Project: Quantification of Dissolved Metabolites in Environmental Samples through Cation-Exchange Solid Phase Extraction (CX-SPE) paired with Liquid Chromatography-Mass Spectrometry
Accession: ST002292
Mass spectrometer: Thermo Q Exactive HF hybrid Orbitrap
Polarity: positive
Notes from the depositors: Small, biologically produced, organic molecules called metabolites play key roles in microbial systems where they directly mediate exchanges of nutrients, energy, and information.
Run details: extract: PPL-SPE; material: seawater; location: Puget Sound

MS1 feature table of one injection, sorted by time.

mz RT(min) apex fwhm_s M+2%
354.336 0.67 1.8e4 12 -
214.099 0.69 1.9e5 21 -
294.032 0.69 4.2e4 78 -
249.123 0.69 2.3e4 51 -
195.113 0.69 2.2e4 42 -
461.272 0.69 1.8e4 6 -
158.081 0.69 1.8e4 23 -
223.977 0.72 6.6e4 86 -
335.978 0.72 2.3e4 23 -
257.165 0.72 2.1e4 30 -
277.199 0.73 4.5e4 85 -
722.509 0.73 3.4e4 79 -
135.032 0.73 2.0e4 10 -
456.027 0.75 7.3e4 78 -
165.102 0.75 4.5e4 88 -
615.261 0.75 3.0e4 42 -
214.126 0.75 2.6e4 55 -
399.347 0.75 2.3e4 10 -
286.201 0.75 1.8e4 13 -
281.150 0.75 1.8e4 10 -
198.185 0.77 2.7e4 79 -
119.086 0.77 1.9e4 30 -
316.321 0.77 1.8e4 21 -
153.066 0.78 1.9e4 9 -
64.016 0.80 6.0e4 66 -
128.071 0.80 1.9e4 18 -
111.081 0.80 1.9e4 42 -
126.077 0.81 4.2e4 9 -
314.179 0.81 2.3e4 42 -
371.327 0.81 2.2e4 26 -
219.047 0.81 2.1e4 16 -
167.118 0.81 1.8e4 10 -
431.014 0.85 6.5e4 80 -
208.170 0.85 2.7e4 62 -
217.107 0.85 2.1e4 41 -
82.945 0.85 2.1e4 61 -
717.126 0.85 1.8e4 11 -
411.989 0.86 1.6e5 78 -
413.988 0.86 7.3e4 77 -
241.155 0.86 4.8e4 88 -
445.383 0.86 4.4e4 81 -
151.032 0.86 2.6e4 68 -
236.081 0.86 2.6e4 76 -
255.207 0.86 2.4e4 41 -
493.327 0.86 2.4e4 34 -
170.117 0.86 2.2e4 77 -
474.144 0.86 2.1e4 29 -
247.166 0.86 2.0e4 19 -
182.190 0.86 1.9e4 30 -
261.160 0.86 1.9e4 8 -
190.050 0.88 6.7e4 95 -
162.009 0.88 6.6e4 88 -
590.064 0.88 4.7e4 72 -
370.962 0.88 4.5e4 79 -
355.934 0.88 4.0e4 73 -
416.021 0.88 2.8e4 9 -
318.300 0.88 2.4e4 15 -
411.260 0.88 2.2e4 43 -
381.109 0.88 2.0e4 8 -
261.121 0.88 1.9e4 30 -
366.210 0.90 2.4e4 76 -
227.139 0.90 2.3e4 39 -
578.274 0.90 2.2e4 52 -
179.035 0.90 2.0e4 10 -
198.112 0.90 1.9e4 10 -
65.027 0.91 5.2e4 87 -
240.142 0.91 2.2e4 66 -
215.103 0.93 2.3e4 38 -
150.112 0.93 2.1e4 10 -
289.176 0.93 1.8e4 9 -
314.017 0.93 1.8e4 13 -
113.046 0.94 2.3e4 30 -
695.144 0.94 2.1e4 23 -
132.056 0.96 2.2e4 64 -
420.120 0.98 9.4e4 69 -
371.092 0.98 3.5e4 80 -
227.183 0.98 2.5e4 50 -
145.097 0.98 2.0e4 15 -
406.222 0.98 2.0e4 13 -
429.016 0.99 1.5e5 78 -
257.152 0.99 7.9e4 23 -
297.160 0.99 3.9e4 79 -
656.253 0.99 3.6e4 49 -
331.201 0.99 2.5e4 56 -
241.003 0.99 2.3e4 6 -
227.267 0.99 2.1e4 8 -
143.118 0.99 1.9e4 12 -
353.936 1.01 8.2e4 81 -
475.297 1.01 3.1e4 77 -
315.300 1.01 2.7e4 75 -
164.093 1.01 2.1e4 12 -
150.091 1.01 1.9e4 9 -
96.045 1.03 9.4e4 89 -
251.991 1.03 5.9e4 86 -
134.096 1.03 5.2e4 14 -
133.063 1.03 4.5e4 78 -
107.071 1.03 3.5e4 77 -
369.101 1.03 2.4e4 13 -
75.100 1.04 1.5e5 55 -
105.045 1.04 1.4e5 23 -
112.062 1.04 1.1e5 9 -
96.056 1.04 9.7e4 12 -
107.061 1.04 6.1e4 24 -
144.081 1.04 5.1e4 10 -
140.143 1.04 3.6e4 19 -
91.042 1.04 2.9e4 78 -
70.041 1.04 2.6e4 10 -
108.056 1.04 2.2e4 25 -
127.062 1.04 2.1e4 24 -
233.112 1.04 1.9e4 12 -
120.056 1.06 5.3e4 12 -
158.096 1.06 3.7e4 28 -
108.045 1.06 2.5e4 26 -
67.030 1.06 2.4e4 71 -
352.321 1.06 2.1e4 44 -
191.129 1.06 2.0e4 35 -
79.042 1.07 3.4e4 81 -
120.081 1.07 3.1e4 62 -
105.070 1.07 2.3e4 15 -
82.066 1.07 2.2e4 30 -
170.027 1.07 2.1e4 24 -
212.164 1.07 1.8e4 5 -
93.041 1.09 1.6e5 627 -
100.112 1.09 1.5e5 171 -
292.014 1.09 6.1e4 78 -
721.507 1.09 5.7e4 82 -
186.185 1.09 4.3e4 42 -
190.108 1.09 3.4e4 80 -
159.030 1.09 2.5e4 30 -
164.118 1.09 2.2e4 42 -
210.185 1.09 1.9e4 25 -
227.212 1.10 1.0e5 85 -
84.064 1.10 6.5e4 91 -
492.324 1.10 6.2e4 70 -
230.248 1.10 5.8e4 89 -
312.275 1.10 4.9e4 80 -
210.112 1.10 2.8e4 80 -
180.159 1.10 2.7e4 72 -
209.013 1.10 2.1e4 16 -
141.113 1.10 2.1e4 27 -
156.138 1.10 1.8e4 6 -
405.199 1.12 7.7e4 73 -
339.621 1.12 5.6e4 49 -
474.268 1.12 4.7e4 85 -
89.035 1.12 2.5e4 12 -
371.327 1.12 2.1e4 18 -
251.054 1.12 2.1e4 34 -
136.112 1.12 2.0e4 8 -
318.300 1.12 2.0e4 10 -
358.234 1.13 2.5e4 37 -
461.139 1.13 1.9e4 10 -
424.186 1.15 6.4e4 74 -
275.277 1.15 3.7e4 81 -
220.133 1.15 2.8e4 78 -
663.453 1.15 2.6e4 54 -
219.047 1.15 2.1e4 13 -
135.067 1.15 2.0e4 29 -
82.049 1.15 1.8e4 26 -
540.535 1.17 2.5e4 72 -
90.011 1.17 1.8e4 5 -
106.087 1.18 6.2e4 92 -
286.201 1.18 1.8e4 10 -
187.108 1.20 6.6e4 95 -
484.057 1.20 3.3e4 76 -
144.102 1.20 2.4e4 66 -
227.257 1.20 2.2e4 10 -
121.076 1.20 2.0e4 26 -
474.144 1.20 2.0e4 14 -
371.229 1.20 2.0e4 19 -
503.124 1.21 5.4e4 75 -
126.077 1.21 3.3e4 7 -
226.122 1.21 2.8e4 58 -
312.040 1.21 2.4e4 31 -
145.076 1.21 2.3e4 44 -
180.113 1.21 2.0e4 40 -
172.152 1.23 3.3e4 83 -
411.260 1.23 2.8e4 20 -
150.112 1.23 2.0e4 20 -
61.048 1.23 1.9e4 26 -
101.035 1.23 1.9e4 10 -
425.178 1.25 3.6e4 71 -
128.071 1.25 1.9e4 13 -
717.127 1.25 1.8e4 21 -
104.037 1.26 8.8e4 540 -
302.305 1.26 4.0e4 76 -
458.025 1.26 3.5e4 72 -
189.113 1.26 3.3e4 80 -
505.120 1.26 2.6e4 42 -
175.098 1.26 2.5e4 77 -
226.108 1.26 2.5e4 38 -
416.214 1.26 2.3e4 40 -
105.074 1.26 2.3e4 79 -
335.978 1.26 2.3e4 18 -
141.102 1.26 2.0e4 40 -
140.107 1.26 1.9e4 11 -
313.143 1.28 2.4e4 27 -
381.109 1.28 2.3e4 27 -
218.211 1.28 1.9e4 4 -
678.996 1.29 3.4e4 54 -
88.022 1.29 2.0e4 7 -
